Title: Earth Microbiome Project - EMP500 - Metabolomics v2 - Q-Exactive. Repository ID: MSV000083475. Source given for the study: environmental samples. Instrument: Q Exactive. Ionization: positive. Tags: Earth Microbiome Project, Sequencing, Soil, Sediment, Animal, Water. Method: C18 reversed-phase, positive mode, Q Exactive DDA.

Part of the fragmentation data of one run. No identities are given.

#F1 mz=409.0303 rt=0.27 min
86.0964 : 100,
58.0655 : 28,
409.0304 : 24

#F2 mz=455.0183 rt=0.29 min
86.0964 : 100,
58.0655 : 33,
455.0183 : 17

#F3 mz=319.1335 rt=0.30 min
86.0964 : 100,
319.1334 : 63,
58.0655 : 25

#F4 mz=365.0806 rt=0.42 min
86.0964 : 100,
365.0794 : 43,
58.0655 : 28

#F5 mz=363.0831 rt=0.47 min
86.0964 : 100,
363.0828 : 43,
58.0655 : 28

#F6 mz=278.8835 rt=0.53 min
58.0655 : 100,
278.8836 : 13,
199.9650 : 11,
197.9671 : 10,
59.0734 : 8,
198.0676 : 6,
162.0910 : 4

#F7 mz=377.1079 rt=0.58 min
86.0964 : 100,
377.1079 : 37,
58.0655 : 31

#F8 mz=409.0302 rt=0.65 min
86.0964 : 100,
58.0655 : 28,
409.0302 : 26

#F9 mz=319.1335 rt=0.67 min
86.0964 : 100,
319.1335 : 60,
58.0656 : 28

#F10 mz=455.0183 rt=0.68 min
86.0964 : 100,
58.0655 : 32,
455.0183 : 13

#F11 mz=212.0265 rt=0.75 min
212.0266 : 100,
58.0655 : 85,
59.0734 : 15,
86.0964 : 4,
100.1118 : 4,
73.0887 : 4

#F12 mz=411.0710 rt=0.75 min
86.0964 : 100,
58.0655 : 29

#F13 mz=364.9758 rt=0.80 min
86.0964 : 100,
58.0656 : 31

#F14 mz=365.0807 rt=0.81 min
86.0964 : 100,
365.0806 : 43,
58.0655 : 33

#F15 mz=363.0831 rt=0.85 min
86.0964 : 100,
363.0829 : 43,
58.0655 : 33

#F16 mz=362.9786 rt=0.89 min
86.0965 : 100,
58.0656 : 35

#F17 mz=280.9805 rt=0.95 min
280.9811 : 100,
199.9652 : 82,
58.0656 : 65,
154.0177 : 25,
208.0125 : 7,
171.0060 : 6,
119.0489 : 5,
200.0660 : 5,
209.0157 : 5,
172.0090 : 4

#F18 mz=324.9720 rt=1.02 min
58.0655 : 100,
324.9730 : 39,
59.0733 : 8,
244.0151 : 6,
125.0151 : 4

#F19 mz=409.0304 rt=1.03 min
86.0964 : 100,
58.0656 : 27,
409.0305 : 23

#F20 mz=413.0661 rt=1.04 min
86.0964 : 100,
58.0656 : 32,
413.0683 : 23,
87.0996 : 6

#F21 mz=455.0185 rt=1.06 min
86.0964 : 100,
58.0655 : 31,
455.0183 : 14

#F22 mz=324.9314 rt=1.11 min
58.0655 : 100,
324.9323 : 73,
59.0734 : 10,
244.0152 : 5,
197.9669 : 5,
125.0151 : 4,
198.9569 : 4

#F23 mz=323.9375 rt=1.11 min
323.9380 : 100,
58.0656 : 47,
278.8835 : 41,
59.0689 : 17,
197.9671 : 7,
199.9651 : 7,
245.0180 : 3,
243.0206 : 2,
118.0413 : 2

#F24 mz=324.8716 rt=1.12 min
58.0655 : 100,
197.9672 : 6,
244.0152 : 6,
59.0734 : 4

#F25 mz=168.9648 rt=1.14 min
58.0655 : 100,
168.9643 : 10,
70.0656 : 8,
151.0745 : 4,
74.9749 : 4

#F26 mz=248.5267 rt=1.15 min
228.0129 : 100,
58.0655 : 50

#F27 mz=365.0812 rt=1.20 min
86.0964 : 100,
365.0807 : 42,
58.0655 : 32

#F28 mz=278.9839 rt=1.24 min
278.9838 : 100,
58.0656 : 71,
197.9670 : 14,
199.9650 : 13,
59.0732 : 4,
198.0678 : 4,
153.0098 : 3

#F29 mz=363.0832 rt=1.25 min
86.0964 : 100,
363.0829 : 42,
58.0656 : 32

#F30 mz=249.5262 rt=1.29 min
229.0120 : 100,
58.0655 : 63,
86.0965 : 5

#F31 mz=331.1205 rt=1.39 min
86.0964 : 100,
331.1206 : 56,
58.0655 : 24

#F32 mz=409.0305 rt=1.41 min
86.0964 : 100,
58.0656 : 27,
409.0305 : 25

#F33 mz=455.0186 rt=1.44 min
86.0965 : 100,
58.0656 : 33,
455.0186 : 14

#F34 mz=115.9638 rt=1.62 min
70.0653 : 100,
74.9377 : 88,
92.9480 : 65,
115.9639 : 26,
110.9585 : 15,
57.9352 : 11

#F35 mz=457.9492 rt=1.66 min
86.0964 : 100,
58.0656 : 74,
87.0997 : 45,
59.0689 : 9

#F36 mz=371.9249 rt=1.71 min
371.9240 : 100,
58.0655 : 84,
326.8698 : 46,
199.9656 : 35,
59.0689 : 27,
118.0409 : 11,
171.9656 : 5,
59.0626 : 5,
90.0464 : 5,
245.0175 : 4

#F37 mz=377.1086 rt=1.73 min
86.0964 : 100,
377.1082 : 39,
58.0655 : 31

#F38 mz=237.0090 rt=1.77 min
58.0655 : 100,
237.0097 : 13,
228.0042 : 11,
168.0609 : 9,
167.0571 : 6,
59.0689 : 5

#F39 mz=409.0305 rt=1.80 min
86.0964 : 100,
58.0656 : 27,
409.0304 : 25

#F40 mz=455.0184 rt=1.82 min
86.0964 : 100,
58.0655 : 33,
455.0183 : 15

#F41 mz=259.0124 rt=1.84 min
259.0138 : 100,
58.0655 : 81,
59.0733 : 12,
173.0320 : 6,
86.0965 : 3,
232.1889 : 3

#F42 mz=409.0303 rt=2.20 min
86.0964 : 100,
58.0655 : 27,
409.0304 : 25

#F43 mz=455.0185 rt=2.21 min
86.0964 : 100,
58.0655 : 36,
455.0184 : 14

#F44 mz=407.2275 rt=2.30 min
86.0964 : 100,
58.0655 : 28

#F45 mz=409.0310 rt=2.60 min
86.0965 : 100,
58.0656 : 29,
409.0306 : 27

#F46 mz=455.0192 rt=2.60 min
86.0965 : 100,
58.0655 : 33,
455.0187 : 14

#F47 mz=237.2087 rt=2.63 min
237.2088 : 100,
228.2034 : 55,
58.0656 : 28,
200.1904 : 7,
209.1957 : 3,
86.0965 : 3

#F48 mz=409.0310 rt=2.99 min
86.0964 : 100,
58.0655 : 27,
409.0305 : 27

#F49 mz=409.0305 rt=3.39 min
86.0965 : 100,
58.0655 : 30,
409.0306 : 29

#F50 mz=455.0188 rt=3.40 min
86.0964 : 100,
58.0655 : 30,
455.0185 : 12

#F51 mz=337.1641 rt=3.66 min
337.1620 : 100,
117.0696 : 85,
163.0750 : 79,
191.0698 : 60,
181.0856 : 52,
121.0648 : 48,
145.0650 : 48,
107.0489 : 33,
101.0595 : 32,
79.0544 : 32

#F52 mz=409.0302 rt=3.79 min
86.0964 : 100,
58.0656 : 28,
409.0308 : 26

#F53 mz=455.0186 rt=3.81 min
86.0965 : 100,
58.0656 : 31,
455.0187 : 13

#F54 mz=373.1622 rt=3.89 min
373.1607 : 100,
79.0543 : 28,
342.2790 : 28,
86.0965 : 27,
109.0648 : 26,
93.0699 : 25,
107.0493 : 24,
81.0700 : 23,
355.1883 : 20,
131.0851 : 19

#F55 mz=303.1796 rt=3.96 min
161.0959 : 100,
135.0806 : 96,
95.0854 : 82,
93.0698 : 79,
105.0698 : 77,
257.1568 : 70,
109.1013 : 70,
107.0853 : 66,
285.1480 : 64,
57.0339 : 64

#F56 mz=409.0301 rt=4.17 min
86.0964 : 100,
58.0655 : 27,
409.0305 : 25

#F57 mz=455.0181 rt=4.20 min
86.0964 : 100,
58.0655 : 31,
455.0183 : 14

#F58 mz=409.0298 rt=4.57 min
86.0964 : 100,
58.0655 : 28,
409.0304 : 25

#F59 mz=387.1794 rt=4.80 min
387.1766 : 100,
267.1012 : 73,
147.0440 : 67,
225.0910 : 63,
137.0960 : 61,
109.0647 : 47,
187.0748 : 46,
313.1063 : 46,
145.1012 : 44,
173.0961 : 41

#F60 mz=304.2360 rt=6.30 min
91.0542 : 100,
212.2371 : 47,
58.0656 : 34

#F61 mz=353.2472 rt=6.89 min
353.2500 : 100,
307.2059 : 47,
169.1008 : 37,
289.1943 : 34,
265.1948 : 30,
183.1168 : 30,
81.0700 : 28,
95.0855 : 27,
197.1319 : 26,
69.0702 : 25

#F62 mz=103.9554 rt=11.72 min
62.9294 : 100,
60.0812 : 8

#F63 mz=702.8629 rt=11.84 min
226.9515 : 100,
158.9641 : 64,
90.9766 : 61,
362.9252 : 13,
294.9388 : 5

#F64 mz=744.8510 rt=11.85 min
200.9520 : 100,
64.9777 : 55,
336.9270 : 27,
90.9767 : 7,
158.9642 : 7,
226.9519 : 6

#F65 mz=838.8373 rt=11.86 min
226.9513 : 100,
158.9639 : 53,
90.9765 : 42,
362.9268 : 22,
430.9120 : 16,
660.4404 : 5,
621.3425 : 5,
560.8785 : 5,
548.4059 : 5,
587.4249 : 5

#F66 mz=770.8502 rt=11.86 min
226.9512 : 100,
158.9639 : 55,
90.9765 : 47,
362.9246 : 15,
194.1170 : 5,
207.1815 : 4,
137.8492 : 4

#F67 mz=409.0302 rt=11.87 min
86.0964 : 100,
409.0305 : 31,
58.0655 : 29

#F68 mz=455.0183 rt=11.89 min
86.0964 : 100,
58.0656 : 28,
455.0182 : 14

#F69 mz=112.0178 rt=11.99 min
70.9420 : 100,
88.9523 : 67,
89.0019 : 50,
98.0072 : 19,
106.9628 : 18

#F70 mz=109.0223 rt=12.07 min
67.9351 : 100,
86.0064 : 24,
85.9454 : 6
